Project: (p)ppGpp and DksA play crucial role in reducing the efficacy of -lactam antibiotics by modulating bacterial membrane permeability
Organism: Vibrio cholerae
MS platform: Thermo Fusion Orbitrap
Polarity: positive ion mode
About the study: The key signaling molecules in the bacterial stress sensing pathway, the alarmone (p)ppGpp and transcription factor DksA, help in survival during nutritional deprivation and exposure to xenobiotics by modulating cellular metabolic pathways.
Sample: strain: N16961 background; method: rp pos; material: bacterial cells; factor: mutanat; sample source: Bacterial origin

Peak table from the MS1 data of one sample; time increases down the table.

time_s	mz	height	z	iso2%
307	125.133	6.7e3	-	-
307	225.185	5.5e3	-	-
307	116.017	4.3e3	-	-
309	359.265	7.6e3	-	-
309	136.105	5.7e3	-	-
309	520.139	4.8e3	-	-
309	88.991	4.6e3	-	-
309	176.984	4.4e3	-	-
311	534.277	3.8e4	-	-
311	253.253	5.7e3	-	-
311	163.148	4.7e3	-	-
311	143.082	4.5e3	-	-
313	139.018	1.9e4	-	-
313	109.065	9.8e3	-	-
313	315.155	8.1e3	-	-
313	217.107	8.0e3	-	-
313	229.216	5.8e3	-	-
313	211.206	5.6e3	-	-
313	215.201	5.2e3	-	-
313	128.107	4.6e3	-	-
313	234.946	3.9e3	-	-
314	258.170	4.8e4	-	-
314	517.262	1.1e4	-	-
314	183.102	9.6e3	-	-
314	433.230	9.6e3	-	-
314	241.180	5.4e3	-	-
314	143.997	4.4e3	-	-
314	345.195	4.2e3	-	-
314	158.126	4.1e3	-	-
316	376.616	4.3e4	-	-
316	752.225	4.2e4	-	-
316	316.212	3.7e4	-	-
316	247.640	3.2e4	-	-
316	785.832	2.8e4	-	-
316	165.091	2.0e4	-	-
316	384.598	1.5e4	-	-
316	391.109	4.0e3	-	-
318	377.208	3.4e4	2	-
318	265.196	2.0e4	-	-
318	348.177	1.3e4	-	-
318	111.044	1.3e4	-	-
318	345.043	1.0e4	-	-
318	197.117	4.4e3	-	-
320	169.047	3.7e4	-	-
320	505.918	2.7e4	-	-
320	457.679	2.6e4	-	-
320	255.172	1.0e4	-	-
320	375.188	8.7e3	-	-
320	359.229	6.4e3	-	-
320	161.096	6.2e3	-	-
320	449.122	5.9e3	-	-
320	279.272	5.2e3	-	-
320	357.067	5.0e3	-	-
322	404.127	1.1e4	-	-
322	370.136	9.0e3	-	-
322	163.018	6.6e3	-	-
322	255.196	4.5e3	-	-
322	104.071	4.4e3	-	-
322	340.088	4.4e3	-	-
323	332.218	3.0e4	-	-
323	148.976	2.7e4	-	-
323	300.192	2.6e4	-	-
323	181.029	2.0e4	-	-
323	141.091	1.6e4	-	-
323	173.029	8.8e3	-	-
323	361.207	7.4e3	-	-
323	149.096	6.4e3	-	-
323	153.052	6.3e3	-	-
323	150.006	6.1e3	-	-
323	389.240	5.7e3	-	-
323	594.158	5.5e3	-	-
323	398.131	5.0e3	-	-
323	220.178	4.9e3	-	-
323	112.076	4.9e3	-	-
323	175.111	4.3e3	-	-
323	173.154	3.8e3	-	-
325	496.932	4.1e4	-	-
325	785.331	3.6e4	-	-
325	358.197	1.2e4	-	-
325	181.084	8.3e3	-	-
325	129.054	6.6e3	-	-
325	197.115	4.5e3	-	-
325	341.266	4.2e3	-	-
325	265.216	3.8e3	-	-
327	348.159	9.0e3	-	-
327	129.066	5.2e3	-	-
329	178.964	6.5e3	-	-
329	88.991	4.6e3	-	-
331	560.069	1.2e4	-	-
331	227.164	6.6e3	-	-
331	208.178	5.6e3	-	-
331	215.201	4.6e3	-	-
331	117.102	4.6e3	-	-
331	206.067	4.4e3	-	-
331	270.251	4.0e3	-	-
332	261.131	4.3e4	-	-
332	364.617	4.0e4	-	-
332	239.149	3.1e4	-	-
332	249.157	3.0e4	-	-
332	750.209	1.9e4	-	-
